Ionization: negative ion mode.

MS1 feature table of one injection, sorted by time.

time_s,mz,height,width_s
1122,182.924,1.3e5,7
1122,139.001,1.1e5,13
1122,84.991,8.1e4,9
1122,293.177,7.5e4,6
1122,336.891,7.0e4,6
1122,390.924,5.9e4,10
1124,228.843,1.8e5,7
1124,268.919,1.5e5,6
1124,401.084,7.7e4,7
1124,354.893,7.6e4,4
1124,439.864,7.3e4,4
1124,228.951,7.1e4,4
1124,409.868,5.0e4,7
1125,294.773,1.0e5,10
1125,334.738,9.9e4,10
1125,188.931,2.2e5,10
1125,865.732,1.2e5,6
1125,123.004,1.1e5,18
1125,96.978,7.2e4,10
1125,101.013,6.0e4,15
1125,495.835,4.3e4,4
1125,268.810,4.2e4,4
1127,188.933,2.3e5,10
1127,266.930,1.1e5,17
1127,386.881,8.4e4,4
1127,335.060,8.3e4,11
1127,367.859,5.9e4,7
1127,356.885,5.4e4,9
1127,227.202,5.3e4,12
1127,166.901,4.8e4,12
1128,189.009,9.6e4,12
1128,103.028,8.8e4,6
1128,139.001,8.6e4,9
1128,294.927,7.0e4,3
1128,697.110,6.7e4,5
1128,232.925,5.7e4,10
1128,114.935,4.9e4,25
1128,438.866,4.7e4,10
1128,256.237,4.6e4,9
1128,312.905,4.0e4,4
